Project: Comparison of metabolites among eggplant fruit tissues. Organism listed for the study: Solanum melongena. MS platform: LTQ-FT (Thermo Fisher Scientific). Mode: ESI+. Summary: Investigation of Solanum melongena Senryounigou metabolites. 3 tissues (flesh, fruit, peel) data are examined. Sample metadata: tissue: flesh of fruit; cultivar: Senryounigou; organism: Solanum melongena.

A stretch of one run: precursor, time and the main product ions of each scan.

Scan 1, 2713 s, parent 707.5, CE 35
|m/z|Abund|
|:---|:---|
|595.5|100|
|596.5|22|

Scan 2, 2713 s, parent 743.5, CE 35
|m/z|Abund|
|:---|:---|
|261.3|5|
|307.4|5|
|317.4|7|
|504.2|6|
|545.6|5|
|571.5|100|
|599.5|10|
|600.6|70|
|601.6|15|
|602.5|5|
|693.5|19|
|722.1|6|
|723.1|9|
|725.2|18|

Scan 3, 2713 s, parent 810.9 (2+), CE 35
|m/z|Abund|
|:---|:---|
|666.1|13|
|680.1|66|
|681.1|11|
|722.7|11|
|736.6|100|
|737.6|16|
|788.0|16|
|793.2|5|
|994.5|6|
|1065.6|8|
|1164.5|19|
|1165.6|10|
|1221.6|10|
|1222.7|7|

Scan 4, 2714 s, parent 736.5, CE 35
|m/z|Abund|
|:---|:---|
|304.4|100|
|335.3|49|
|595.4|35|
|596.5|17|
|639.3|3|
|703.9|3|
|718.4|10|

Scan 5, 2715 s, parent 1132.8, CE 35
|m/z|Abund|
|:---|:---|
|1043.4|4|
|1083.4|4|
|1101.5|100|
|1102.5|4|

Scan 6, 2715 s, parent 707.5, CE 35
|m/z|Abund|
|:---|:---|
|317.4|3|
|595.5|100|
|596.6|21|

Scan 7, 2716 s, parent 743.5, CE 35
|m/z|Abund|
|:---|:---|
|311.3|7|
|317.4|7|
|335.4|7|
|415.3|10|
|503.8|7|
|571.5|100|
|572.5|9|
|599.8|46|
|600.6|39|
|601.7|23|
|607.3|7|
|629.5|14|
|693.4|12|
|724.9|31|

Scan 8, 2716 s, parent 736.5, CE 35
|m/z|Abund|
|:---|:---|
|304.4|100|
|335.4|45|
|516.9|3|
|595.5|38|
|596.4|12|
|687.1|3|
|718.1|15|

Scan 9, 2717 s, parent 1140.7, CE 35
|m/z|Abund|
|:---|:---|
|1011.4|4|
|1053.6|5|
|1081.6|100|
|1082.7|57|
|1083.7|24|
|1084.8|4|
|1121.6|36|
|1122.6|21|
|1123.7|11|

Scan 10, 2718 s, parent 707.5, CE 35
|m/z|Abund|
|:---|:---|
|595.5|100|
|596.5|21|

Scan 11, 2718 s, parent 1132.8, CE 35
|m/z|Abund|
|:---|:---|
|665.5|3|
|1101.5|100|

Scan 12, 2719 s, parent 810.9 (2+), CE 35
|m/z|Abund|
|:---|:---|
|665.9|16|
|666.5|18|
|680.1|100|
|681.2|18|
|722.7|30|
|736.4|98|
|737.1|77|
|738.1|10|
|788.2|31|
|1065.5|15|
|1066.5|10|
|1164.5|32|
|1165.5|28|
|1221.7|15|
